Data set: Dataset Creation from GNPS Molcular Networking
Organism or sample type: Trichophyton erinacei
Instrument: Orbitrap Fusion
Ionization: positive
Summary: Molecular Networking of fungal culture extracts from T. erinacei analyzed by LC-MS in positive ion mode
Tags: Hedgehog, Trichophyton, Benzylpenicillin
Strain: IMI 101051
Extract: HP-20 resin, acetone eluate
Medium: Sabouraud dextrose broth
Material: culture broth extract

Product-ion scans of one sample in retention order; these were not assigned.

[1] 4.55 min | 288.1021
84.0940 30
92.0020 3
171.0631 4
172.9521 2
177.0271 19
205.0541 100
241.2001 6
245.2050 3
245.9641 6
260.1600 7
261.1550 3
270.2171 17
270.9580 2

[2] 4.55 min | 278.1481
119.0090 15
135.0191 7
137.0581 83
145.0840 4
150.0690 5
167.2090 4
175.1270 100
176.1111 31
185.8050 4
191.1190 3
193.9930 4
195.0510 6
204.0981 7
204.9970 4
206.1150 13
207.1691 8
209.1561 6
216.1420 5
218.9330 7
219.7520 6
222.0470 3
223.1181 11
230.0991 15
231.0450 4
232.1140 46
233.0880 20
234.2431 6
235.1251 13
236.1661 5
249.1611 15
250.0551 30
251.0770 18
259.1810 6
260.0771 61
261.1371 36
262.0670 4

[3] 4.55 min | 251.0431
84.0040 16
86.0461 10
111.1000 12
130.1170 18
139.1160 24
142.9230 9
162.9681 8
164.1031 9
165.1440 31
166.9920 9
175.9970 11
179.9490 16
181.0050 13
183.0780 13
190.9800 19
192.1041 23
193.0031 26
194.1110 19
205.9810 13
206.8300 9
208.0381 89
210.9910 28
214.2120 15
218.8901 21
220.0561 17
221.1361 100
222.0260 83
223.1130 71
224.0221 50
230.7980 13
232.0620 26
233.0050 31
234.0591 46
234.9930 22
236.0100 13
247.0131 47

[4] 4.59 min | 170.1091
100.0611 22
101.0250 3
112.0691 100
113.0370 4
115.0250 3
140.0561 16
141.9701 57
142.9600 4
152.1041 10

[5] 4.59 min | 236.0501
92.9841 3
109.0240 3
120.0541 34
148.0661 15
176.0851 100
177.1021 5
218.1310 4

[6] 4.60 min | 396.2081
169.0880 7
186.1581 3
197.1420 4
226.0911 6
250.1731 3
254.0731 12
269.1340 3
297.1780 25
299.1400 3
309.0680 2
325.1271 12
351.2201 5
368.1991 100
369.1201 10
378.1381 17

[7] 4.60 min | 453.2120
189.1180 2
226.1470 4
254.1720 3
257.0760 2
283.2391 2
297.1781 4
311.2281 7
325.2331 5
326.0930 2
341.0860 3
351.2050 13
352.1041 3
354.1190 13
355.2151 4
364.2081 3
380.1931 2
382.1660 12
383.1201 4
395.2180 4
396.1571 4
408.3011 13
410.2541 4
424.1931 2
425.2440 63
426.2411 31
435.2301 100
436.2170 24

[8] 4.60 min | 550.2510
295.3541 6
362.1890 9
378.1620 17
390.0370 8
407.2131 12
418.1620 13
420.1030 13
422.2561 7
433.3891 7
435.2981 24
436.1740 40
438.0871 25
446.1581 9
451.4420 7
453.1520 10
479.2290 7
481.0381 17
483.2601 7
484.4211 6
485.2610 9
489.2941 8
497.2281 8
505.2071 15
506.1951 19
507.5051 10
513.3381 18
514.1730 6
515.1440 7
521.0311 7
522.2870 13
523.2831 25
531.1760 54
532.2930 55
533.1461 100
534.1501 18
540.9750 10

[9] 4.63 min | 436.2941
169.1501 3
226.1551 14
240.1791 6
268.1560 7
294.1761 4
321.1541 2
323.1410 5
339.1611 5
349.1481 5
408.3040 100
409.2420 22
418.2220 10
419.1970 3

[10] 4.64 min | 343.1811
127.0801 3
155.1111 14
189.1321 11
240.1361 26
268.1041 100
269.0051 4
325.2211 2

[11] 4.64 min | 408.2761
127.0370 4
138.1271 31
155.1041 15
183.1490 28
197.1371 4
198.1361 3
209.2240 56
210.2011 6
223.2661 5
226.0630 15
237.1081 58
238.0561 9
238.9701 2
240.1831 100
241.1021 7
254.0991 10
266.2371 6
294.1731 47
295.2451 11
311.2251 25
312.1530 3
321.1880 44
322.1151 2
323.1971 69
324.1251 11
325.2371 2
363.4080 2
390.1711 25
391.1040 13

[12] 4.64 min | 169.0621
122.0570 53
142.9511 100
150.9480 66
163.1071 81
164.0590 83
165.0290 95
165.9721 79

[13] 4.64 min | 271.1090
144.0971 3
154.9671 2
169.1301 55
170.0500 8
192.1080 3
198.0870 10
199.0851 3
208.1960 12
209.1051 2
211.0771 18
212.0070 3
225.0811 17
242.0010 6
243.0011 12
243.9631 7
253.0971 100
254.1361 89
255.0141 3
266.0150 2

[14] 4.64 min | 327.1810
182.0811 4
195.1111 9
197.1071 7
206.1250 4
207.0841 9
208.0551 4
209.1390 8
211.0810 5
219.0921 38
220.0591 14
221.0671 7
222.1031 8
225.1221 3
235.0950 3
236.0961 10
237.1221 100
238.1060 20
249.1070 8
251.0610 2
253.1501 3
261.1320 6
262.0540 3
263.0701 4
265.1111 3
267.1171 17
268.0661 4
279.1551 5
291.2271 2
297.1441 3
298.0721 3
299.1171 2
300.1750 2
307.1601 2
308.1660 5
309.1211 40
310.1151 11

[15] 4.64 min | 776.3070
319.0811 3
383.1880 5
464.1740 2
516.4070 4
534.1860 2
545.4271 2
566.6940 6
588.3070 3
591.1820 3
625.2401 4
628.2560 3
661.4070 3
662.6520 5
710.2551 8
720.1770 3
722.1440 9
722.8511 3
728.3021 56
729.3870 8
731.2401 2
740.2941 53
741.3021 12
748.3000 3
749.2220 2
758.2860 100
759.2930 51
760.0121 3

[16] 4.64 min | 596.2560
189.0771 21
254.0731 3
286.1580 100
287.2081 10
343.1300 63
343.9740 9
380.3150 5
390.1481 5
408.2461 22
409.1761 6
442.1690 4
493.4091 3
521.2040 12
562.2660 2
567.1980 2
578.2120 8
579.0260 2

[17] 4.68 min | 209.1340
70.0671 15
84.0801 34
112.1201 7
125.0831 100
153.0221 13
181.1691 58

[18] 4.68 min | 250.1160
137.0981 5
191.1131 38
192.1390 4
204.1640 3
206.1061 3
208.1420 6
209.1681 100
210.0781 5
219.0001 3
221.1791 3
222.1701 10
223.1501 6
232.1441 25
233.1781 9
234.0580 3

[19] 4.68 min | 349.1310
144.1111 2
202.1401 8
229.1081 100
229.9400 6
247.1031 6
258.0870 4
259.0500 7
271.0721 20
276.1071 17
296.1121 4
303.0861 2
313.0970 5
314.0730 3
321.1410 3
330.1400 2
331.1920 86
332.1020 62
333.0561 5

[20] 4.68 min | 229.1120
144.0310 5
156.0461 94
156.9581 9
168.0791 60
169.0721 9
170.0281 3
183.0841 100
184.1301 12
185.1651 24
193.9901 3
201.0721 3

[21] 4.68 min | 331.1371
130.9500 4
160.0930 2
168.1190 3
171.0750 2
184.1341 2
202.0701 16
212.0780 6
221.1070 2
228.1401 9
229.0791 6
230.0821 7
240.0041 7
241.1311 10
242.1441 4
244.1121 3
249.1721 3
252.1001 3
253.1031 8
254.0130 12
258.0611 16
266.0751 4
267.1041 5
267.9950 3
270.1530 3
271.0840 100
272.0751 12
283.1160 8
285.1880 20
286.1811 5
294.9960 13
296.0530 7
301.1291 28
302.1160 10
303.0250 4
313.2101 32
314.1540 17

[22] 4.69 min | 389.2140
245.2010 12
323.2340 71
324.1631 7
353.1620 9
370.2751 3
371.1930 100
372.1420 11

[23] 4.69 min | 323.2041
96.0530 7
164.0631 78
165.1061 11
210.1091 71
211.0760 8
255.1680 2
277.2291 100
278.2231 21

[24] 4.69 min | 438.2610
211.1291 2
223.1510 2
256.0710 5
268.0691 10
297.2261 3
323.2360 2
325.1631 11
341.1640 9
353.2270 14
393.1051 4
410.2361 100
411.2461 23
420.2560 69
421.1680 26

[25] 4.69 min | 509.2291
245.1310 27
250.0651 24
285.1941 6
317.1451 7
325.2110 8
339.1871 10
353.1871 14
355.1960 6
364.2281 9
371.2160 8
376.1611 5
394.1541 6
396.1711 8
397.2921 6
400.1941 6
411.2031 7
420.2230 5
424.2111 6
433.1271 5
442.1920 23
443.2151 8
444.1081 5
448.2421 8
461.1461 20
462.0741 8
464.2020 13
465.2211 9
472.1801 22
473.1931 33
480.1271 8
481.2141 40
482.2381 20
490.1541 74
491.2041 100
492.2540 46
500.3221 6

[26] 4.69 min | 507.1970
208.0710 4
245.1781 13
265.0920 7
297.1701 5
325.1641 15
353.2101 12
361.2910 6
364.2130 6
371.2451 9
387.0611 5
393.2071 6
397.2071 5
400.2811 6
411.2811 6
418.1431 9
422.2220 7
423.0641 6
433.2581 7
436.1341 4
437.2910 4
441.1391 13
442.1351 8
444.1210 5
453.0300 5
454.1620 5
459.0530 7
462.1540 9
463.1281 7
471.1201 28
472.2101 5
478.2631 5
479.1140 6
479.9921 4
489.1771 100
490.1131 71
498.2511 13

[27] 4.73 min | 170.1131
71.0321 2
72.0420 3
80.9840 5
84.0541 13
86.0450 3
112.0831 100
126.9260 3
128.1321 25
129.0891 7
138.0331 4
140.0801 37
142.0420 91
150.9751 4
152.0050 10
153.1591 12

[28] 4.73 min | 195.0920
152.9390 70
167.1371 100
176.2650 88
190.9840 83

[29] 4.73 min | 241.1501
182.0691 43
183.0390 12
195.0841 96
196.0741 22
197.0851 2
211.0911 51
212.1111 13
213.0291 3
214.1791 2
223.1040 100
224.0971 17

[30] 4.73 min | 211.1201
164.1300 2
164.9850 3
167.1390 3
168.0071 3
182.1461 100
183.1590 35
193.0871 14
194.1071 3

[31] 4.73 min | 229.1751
82.0481 12
86.0761 26
97.9700 2
100.1031 100
124.1081 3
128.0611 5
130.0931 18
144.0231 10
145.1690 2
164.9951 3
168.1201 2
185.1561 17
186.1770 3
193.0700 9
200.1531 7
201.2181 4
211.1471 10
212.1350 6

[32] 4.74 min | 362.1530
201.9761 3
204.1061 3
236.1031 100
237.1220 8
238.0540 3
242.0960 2
246.0570 4
256.1120 2
259.9720 2
262.0421 11
263.1230 3
268.0131 4
272.1451 3
274.1731 7
284.1021 4
288.0460 4
289.1150 3
291.1530 4
292.1311 6
299.0710 3
302.0620 17
302.9301 4
314.2050 2
315.0311 3
316.1420 8
317.2071 3
318.9810 3
320.0661 21
321.0831 3
332.2431 2
333.1840 6
334.1051 21
335.0911 6
343.0891 9
344.1031 38
345.0921 15

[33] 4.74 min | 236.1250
93.0680 2
109.0581 5
110.1480 2
120.0531 51
120.9320 3
148.0651 15
164.1161 4
176.0351 100
177.0570 17
190.1271 2
207.0520 6
208.1551 16
218.1010 10
219.0460 2

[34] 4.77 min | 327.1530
182.1350 4
195.0771 14
197.0981 10
198.1051 3
206.1680 3
207.0621 7
209.1671 8
211.1711 6
219.0981 34
220.0891 11
221.1521 7
222.1241 5
224.1111 2
225.1271 3
233.0560 2
236.0741 8
237.1161 100
238.0601 19
238.9850 2
248.0451 2
249.0861 9
249.9710 5
251.1040 3
253.1490 3
261.1170 6
263.0391 8
265.1210 4
267.1100 18
268.0601 3
279.1581 4
285.1761 4
297.1300 3
298.1761 3
307.1230 3
309.1331 28
310.0710 9

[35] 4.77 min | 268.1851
86.0651 25
155.0810 18
211.1201 4
240.1751 100
249.1000 2

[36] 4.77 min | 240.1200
86.0551 35
127.0571 18
143.1530 4
155.1141 100
183.1640 3
191.2060 2
194.8841 2
223.1151 7

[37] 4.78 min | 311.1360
166.2141 8
169.1961 8
179.0911 16
181.1110 17
183.1670 9
199.0291 7
208.9881 8
210.0420 12
211.9860 13
213.9850 13
214.9940 8
219.1780 9
221.1430 78
222.0281 32
225.2260 9
229.9871 9
233.1391 21
234.1760 8
239.0630 13
248.0511 12
251.2571 24
263.1811 83
264.0471 13
265.1161 11
266.1371 17
267.1631 26
267.9810 19
270.1861 10
275.2271 10
276.1641 25
281.3231 25
283.1451 20
284.0820 17
291.0520 8
293.1530 100
294.0810 30

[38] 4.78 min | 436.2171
169.0890 7
226.1700 8
240.1841 6
268.3281 5
294.1960 3
295.1650 2
311.2460 4
323.1450 4
339.1841 8
349.1211 3
392.1951 3
407.3340 3
408.2570 100
409.2551 26
418.2591 10
419.1620 3

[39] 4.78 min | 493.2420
269.1090 9
332.2220 9
337.0480 11
343.2421 12
347.9930 9
349.1541 9
361.9150 9
363.1840 13
377.0410 9
378.2440 9
379.2440 16
380.2310 10
404.1181 14
406.1580 13
418.3331 9
421.1451 17
424.2650 80
425.2231 10
427.1561 25
428.2231 11
433.1971 12
438.1270 9
444.2241 8
446.2631 9
447.3290 15
448.1851 26
449.0500 14
456.2130 23
457.1381 37
464.2350 14
465.2220 71
466.1000 22
468.8801 12
474.1581 80
475.1691 100
476.1611 80

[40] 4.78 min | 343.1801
127.0440 3
155.0940 19
189.1210 10
240.0801 28
268.1461 100
269.0581 4
325.2331 4
